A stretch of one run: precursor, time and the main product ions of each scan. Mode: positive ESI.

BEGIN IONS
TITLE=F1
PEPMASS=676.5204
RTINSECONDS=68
676.5262 41
535.4984 4
318.3126 6
256.2766 6
184.0791 100
125.0047 2
86.1000 2
END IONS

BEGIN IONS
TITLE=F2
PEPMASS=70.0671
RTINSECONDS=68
70.0701 100
68.0520 33
65.0972 29
64.1909 29
63.6012 29
62.0871 29
59.6640 29
57.7495 29
57.5435 29
56.5796 29
56.1723 29
54.2727 33
53.6831 29
53.0026 29
52.3610 33
51.6475 29
51.0322 29
48.4240 29
48.0999 29
47.9421 29
47.0530 29
46.0043 29
44.8007 29
44.0560 29
43.0543 67
42.0387 33
41.0135 33
END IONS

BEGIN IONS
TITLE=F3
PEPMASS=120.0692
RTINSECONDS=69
60.0456 100
56.0523 3
43.0184 8
42.0359 35
END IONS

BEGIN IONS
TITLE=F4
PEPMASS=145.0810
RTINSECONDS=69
131.9687 5
131.0179 2
130.0641 2
128.0541 2
118.0736 10
117.0572 2
112.8848 2
105.0722 5
104.8778 2
103.9616 5
100.0795 2
93.0336 2
91.0583 5
86.0948 2
70.0666 2
68.0485 2
62.9305 100
60.0467 17
57.0468 5
56.0460 2
55.9156 2
55.0217 2
54.0359 2
51.0232 2
49.9696 2
44.0066 2
43.0285 2
42.9051 2
END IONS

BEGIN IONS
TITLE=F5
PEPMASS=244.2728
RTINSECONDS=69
227.0919 10
199.0697 10
143.0644 10
136.0882 10
130.0674 100
112.8713 5
112.0442 5
107.0856 5
105.0535 5
95.0889 5
93.0715 10
91.0570 5
88.9690 5
85.1066 5
83.0269 5
81.0716 5
76.0768 20
75.1066 5
74.0253 5
72.0843 5
71.0878 5
69.0679 5
62.9282 5
62.0805 5
58.0650 33
57.0722 10
45.0324 10
43.0580 10
END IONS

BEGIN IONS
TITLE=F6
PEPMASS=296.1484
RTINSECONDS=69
222.1611 9
177.7882 9
176.0665 9
174.8007 9
173.0770 18
164.0982 9
150.0807 100
149.0254 46
141.8969 9
137.9273 9
136.0636 9
130.0593 9
129.0596 18
125.0503 9
121.1012 9
110.0656 9
109.0418 9
102.0489 9
101.0590 18
98.0415 9
97.0324 9
95.0807 9
89.0565 9
87.0441 26
69.0328 18
66.0348 9
61.0100 9
59.0501 26
END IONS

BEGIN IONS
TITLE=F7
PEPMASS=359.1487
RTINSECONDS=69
345.9812 67
342.1024 67
286.1398 67
285.1114 67
243.1000 67
219.8671 67
199.1114 33
198.0696 33
193.1656 33
191.1726 33
185.1007 67
158.0607 33
157.0781 33
151.8748 33
132.0366 33
117.0618 67
114.0314 33
109.1005 33
104.0763 33
98.9914 33
91.0422 33
87.0599 33
77.9688 33
73.0288 100
71.0511 33
45.0522 33
44.0579 33
43.0193 33
END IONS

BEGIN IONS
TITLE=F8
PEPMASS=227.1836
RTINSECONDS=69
227.1874 51
209.1809 16
165.0755 8
152.0309 8
148.0407 8
140.0232 8
136.0703 8
135.0394 8
126.0992 16
124.0435 8
114.0946 100
113.1075 16
109.1079 8
108.0769 8
107.0915 8
105.0305 8
100.1189 16
97.0658 8
96.0824 84
81.0350 8
80.0487 8
79.0572 16
71.0855 8
69.0714 43
68.9512 8
67.0575 8
49.9667 8
43.0166 8
END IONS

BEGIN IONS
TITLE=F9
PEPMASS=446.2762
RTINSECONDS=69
342.0299 50
310.8649 50
261.0390 100
224.9834 25
222.1068 25
219.1302 25
204.1302 25
199.8340 25
196.0752 25
191.9683 25
191.1008 25
185.2251 25
184.0793 75
182.0561 25
177.1106 50
175.1113 25
167.9553 25
148.0698 25
147.0591 50
145.0617 25
143.1419 25
133.0933 50
131.0808 50
130.0867 100
121.1028 25
113.0477 25
89.0619 75
87.0494 75
END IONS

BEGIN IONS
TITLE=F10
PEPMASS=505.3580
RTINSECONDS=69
396.4822 4
376.2710 11
172.1152 4
158.0485 4
130.0899 100
70.0678 7
67.9003 4
END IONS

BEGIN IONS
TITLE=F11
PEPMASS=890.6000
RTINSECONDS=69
835.6080 9
657.6775 5
619.5774 5
613.6343 5
608.6973 5
601.8583 5
462.8426 5
441.4268 5
398.1967 5
397.3306 5
394.2690 5
388.7492 5
380.7989 5
355.0826 5
353.3766 9
303.1722 5
229.9687 5
224.0442 5
223.8529 5
220.7997 5
210.7754 5
203.9375 5
203.2136 5
193.0661 5
185.0970 5
184.0774 100
172.0580 5
169.9208 5
END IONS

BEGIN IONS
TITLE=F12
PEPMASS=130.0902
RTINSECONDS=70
70.0678 100
END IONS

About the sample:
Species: Homo sapiens
Instrument: ABI Sciex 6600 TripleTOF
This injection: genotype: wild type; strain: MCF-7; material: breast cancer cells; chromatography: Reversed phase; ACQUITY UPLC BEH Amide (100 x 2.1mm,1.7um)
Study: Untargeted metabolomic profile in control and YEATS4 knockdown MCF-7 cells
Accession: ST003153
